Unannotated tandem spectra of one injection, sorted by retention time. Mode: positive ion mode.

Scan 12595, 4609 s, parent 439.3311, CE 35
220.1839:100 421.3467:8 381.2236:8 225.1786:7 293.3424:5 252.1301:5 309.2822:4 250.8607:4 410.3911:4 378.9047:3

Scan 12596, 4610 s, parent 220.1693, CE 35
123.0410:100 121.9964:77 105.9942:25 104.9562:20

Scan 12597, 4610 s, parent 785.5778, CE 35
593.4810:100 767.1677:98 704.4030:69 530.5723:49 728.9428:49 602.7905:49 752.4651:48 695.3898:40 387.3329:34 504.3636:32

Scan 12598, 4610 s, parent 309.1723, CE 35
179.0109:100 291.2171:78 102.9793:74 147.0255:53 189.0766:38 134.9934:20 251.1158:20 266.9993:19 276.9360:18 126.8953:13

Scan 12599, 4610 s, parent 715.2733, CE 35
696.5558:100 517.1882:97 655.6793:52 211.1805:51 697.3381:51 539.1907:46 291.0806:38 623.6160:36 423.5068:35 323.0258:30

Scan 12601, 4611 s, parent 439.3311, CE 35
220.1601:100 421.2738:15 293.0919:6 379.2173:5 261.1661:3 421.9953:2 351.3623:2

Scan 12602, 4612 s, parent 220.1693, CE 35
122.9862:100 122.0010:80 106.0172:25 104.9046:19

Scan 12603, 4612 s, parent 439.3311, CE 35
221.2303:100 220.1840:86 422.4091:27 394.3100:12 299.2778:9 412.4298:8 297.2280:8 380.2102:6 239.0956:6 372.3998:6

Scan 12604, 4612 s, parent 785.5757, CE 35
655.3826:100 353.3071:90 680.1954:82 499.3879:81 729.6464:76 643.5129:64 519.5245:59 767.5927:57 639.4430:52 725.3124:51

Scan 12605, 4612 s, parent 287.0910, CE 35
203.0541:100 204.0187:22 202.1067:7 200.9883:3

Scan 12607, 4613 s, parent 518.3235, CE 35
500.3580:100 184.0090:30

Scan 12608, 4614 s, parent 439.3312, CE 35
422.2857:100 221.1593:80 220.0752:70 412.4533:54 280.0900:26 210.0447:25 282.3061:24 281.2614:22 368.3266:20 380.3936:19

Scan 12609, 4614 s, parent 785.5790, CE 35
767.4387:100 522.5043:50 521.4139:43 633.4589:39 499.1917:30 419.4390:30 613.0353:30 589.5224:24 651.4557:23 631.4666:22

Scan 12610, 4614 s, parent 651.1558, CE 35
271.1406:100 519.1007:59 433.1272:5 565.1509:5 475.0558:4 403.1303:3 501.2455:3 313.1439:2

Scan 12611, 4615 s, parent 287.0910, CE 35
202.9633:100 203.9565:23 200.9982:3

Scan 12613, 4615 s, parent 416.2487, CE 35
381.0711:100 398.6796:25 380.3782:11 379.7566:6 309.1206:6 397.3462:5 251.0566:5 338.7973:4 398.0139:2

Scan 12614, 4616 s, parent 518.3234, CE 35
500.3612:100 184.1243:30

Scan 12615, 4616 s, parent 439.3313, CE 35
221.2365:100 220.2005:44 381.3707:41 431.3150:37 249.0305:35 297.8021:28 409.2306:25 359.8904:25 270.1544:24 265.2676:24

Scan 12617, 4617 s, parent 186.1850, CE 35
116.0121:100 88.0505:11 144.0457:5 70.9260:4 73.9931:3

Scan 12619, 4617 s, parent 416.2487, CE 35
380.8105:100 398.7158:19 338.8440:5 308.8858:4 397.9612:4 397.1490:3 251.0688:2

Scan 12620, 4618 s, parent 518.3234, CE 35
500.3475:100 184.0059:31

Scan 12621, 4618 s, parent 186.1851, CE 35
115.9730:100 88.0497:10 144.0369:5 70.9675:4 73.9749:2

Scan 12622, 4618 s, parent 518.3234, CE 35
501.3416:100 271.0913:29 184.0495:22 433.1718:6 185.0398:4

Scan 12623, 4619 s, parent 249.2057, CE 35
172.9277:100 114.9375:28 230.9743:15 116.9816:12 175.0332:7 100.9069:4 203.2075:2 193.1577:2

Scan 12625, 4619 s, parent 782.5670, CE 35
502.3870:100 520.3965:27 599.7806:19 655.5226:11 764.4483:9 582.1061:9 631.3489:7 723.2180:6 235.1850:5 656.3281:5

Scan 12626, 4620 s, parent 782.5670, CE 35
502.5393:100 520.5498:80 521.3892:19 600.4958:18 503.4621:11 498.4227:6 599.1996:5 593.2599:5 469.4606:4 724.3112:4

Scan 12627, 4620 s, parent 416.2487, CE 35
380.8557:100 398.6684:24 397.3149:7 309.1769:4 380.1924:4 339.0538:3 354.3586:2 397.9410:2

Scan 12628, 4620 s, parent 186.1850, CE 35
115.9906:100 88.0267:10 144.0311:5 70.9639:5 73.9915:2

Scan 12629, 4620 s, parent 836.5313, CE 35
819.1924:100 591.2220:78 573.6133:71 801.4083:59 313.2869:53 335.2658:42 541.2488:28 563.2784:24 539.4224:18 783.4893:11

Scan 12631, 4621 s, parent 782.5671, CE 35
502.3535:100 520.2722:50 757.8201:13 573.2242:10 431.9885:9 691.8536:8 599.6183:7 443.3649:7 764.2421:5 453.0039:5

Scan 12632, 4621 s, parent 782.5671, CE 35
502.4102:100 520.4820:78 503.4396:43 521.3970:34 599.6518:22 570.9239:11 403.3008:8 764.4698:7 723.7980:7 551.5345:7

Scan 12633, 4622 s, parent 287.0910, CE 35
202.9760:100 201.0213:3

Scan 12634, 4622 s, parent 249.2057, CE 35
172.9336:100 114.9421:32 230.9951:16 116.9597:15 175.0523:6 191.1369:2

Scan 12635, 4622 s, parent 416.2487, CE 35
381.9214:100 399.3967:48 398.3604:6 388.9477:5 180.9243:4 359.0806:4 363.3810:4 402.3417:3 205.1521:3 310.3650:3

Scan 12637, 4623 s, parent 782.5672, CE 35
502.3323:100 520.4377:65 599.5463:14 443.2292:14 590.1099:9 382.3365:8 720.2181:7 371.4258:7 722.4189:6 736.3660:5

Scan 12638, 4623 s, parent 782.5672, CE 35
502.4221:100 520.3508:71 503.4322:42 521.3821:31 600.6003:11 599.7460:9 493.7064:6 565.2554:5 695.4541:5 721.2484:3

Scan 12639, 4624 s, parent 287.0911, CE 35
202.9472:100 201.0352:3

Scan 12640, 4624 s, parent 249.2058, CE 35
173.0163:100 114.9185:28 116.9658:13 231.0800:9 175.0419:8 100.9441:5

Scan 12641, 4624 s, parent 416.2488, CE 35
399.2098:100 382.1143:78 381.4157:22 380.4585:13 329.2906:8 385.2677:5 170.9822:5 252.8914:5 370.4558:5 371.4330:4

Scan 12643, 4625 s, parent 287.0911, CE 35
203.0192:100 202.1505:6 201.0286:3

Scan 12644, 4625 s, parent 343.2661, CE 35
325.3572:100 314.2893:22 307.1968:5 247.2345:2

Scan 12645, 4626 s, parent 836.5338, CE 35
819.3152:100 313.3480:74 573.4062:68 591.2733:56 335.3717:45 801.4153:41 563.3268:30 541.4617:28 539.2127:14 540.8173:9

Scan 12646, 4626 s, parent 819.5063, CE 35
591.3755:100 801.4219:39 563.3765:19 573.4136:18 783.4932:10 335.3055:9 541.3629:8 260.9249:4 593.4965:4 678.4650:3

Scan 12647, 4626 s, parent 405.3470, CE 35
387.2071:100 194.9135:34 285.0986:32 347.1903:30 384.1101:29 384.8699:25 361.4168:24 317.3081:23 333.3901:23 272.9932:21

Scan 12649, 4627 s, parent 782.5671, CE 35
521.0547:100 622.4351:52 503.4647:49 521.9779:36 502.5499:33 249.0790:29 395.1101:20 602.4316:15 708.5223:14 737.7467:12

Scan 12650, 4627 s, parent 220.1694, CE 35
121.9614:100 104.9662:25

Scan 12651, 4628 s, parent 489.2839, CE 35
325.3669:100 471.3150:77 147.0560:27 251.2171:20 221.1989:20 215.2487:18 233.2431:16 289.1922:15 453.3279:6 165.0132:5

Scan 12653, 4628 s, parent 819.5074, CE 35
591.4983:100 801.3925:73 573.5555:47 313.3725:41 563.3295:29 541.1761:21 261.1877:19 491.3057:16 335.2827:16 765.2219:15

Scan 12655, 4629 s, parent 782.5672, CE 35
502.5240:100 503.5367:99 521.5238:91 766.4703:53 504.4943:51 308.9557:35 520.5066:32 403.4261:32 536.4576:30 380.1906:29

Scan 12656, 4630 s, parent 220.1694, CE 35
121.9866:100 105.0549:25

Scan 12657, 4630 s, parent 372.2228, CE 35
354.3549:100 310.3609:17 353.1423:14 311.9275:10 355.0826:8 267.2997:7 282.7237:6 211.0873:5 328.2737:4 336.2460:4

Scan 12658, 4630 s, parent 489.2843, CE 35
325.3306:100 471.3645:71 147.0637:23 221.0502:22 251.2004:21 215.1796:19 233.2466:18 289.2812:15 307.3259:9 470.7454:7

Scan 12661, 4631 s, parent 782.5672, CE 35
502.5007:100 622.7647:32 503.3844:32 689.4871:29 578.3592:28 521.4752:24 504.4811:23 600.1922:22 592.3117:20 738.7296:19

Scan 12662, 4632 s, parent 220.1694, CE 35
121.9506:100 104.9900:23

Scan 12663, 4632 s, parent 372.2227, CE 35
283.2927:100 354.2862:50 355.1334:8 326.3686:6 311.2633:4 208.1496:3 328.3468:3 327.2054:3 341.1833:3 133.9616:3

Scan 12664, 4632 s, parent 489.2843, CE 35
325.3341:100 471.3049:83 221.1303:25 215.2659:24 251.1270:24 147.0156:24 289.2765:20 233.2569:19 307.2651:12 453.3768:6

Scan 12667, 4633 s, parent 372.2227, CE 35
283.2619:100 354.3469:28 355.2794:15 326.3954:10 353.2865:4 344.3229:4 311.2019:3

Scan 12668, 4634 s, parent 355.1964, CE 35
326.3542:100 337.2727:66 338.3575:12 313.1494:9 313.9425:7 267.2326:3 309.3384:2 177.0338:2 310.9850:2

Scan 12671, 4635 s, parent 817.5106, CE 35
591.3211:100 801.4268:41 313.2117:40 573.5397:31 541.2843:22 747.1848:18 563.3162:16 317.3942:15 765.4791:13 783.4417:12

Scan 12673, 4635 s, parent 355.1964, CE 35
326.3739:100 337.2788:77 313.2957:19 267.0546:5 336.2726:5 332.1993:4 279.2261:3 295.2887:3 330.9433:2 318.9677:2

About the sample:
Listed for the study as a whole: Petroselinum crispum, blank sample
Instrument: LTQ-FT (Thermo Fisher Scientific)
Sample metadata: cultivar: Paramount; organism: Petroselinum crispum; treatment: greenhouse grown, 34S labeled; tissue: shoot
Title: LC-MS analysis of parsley
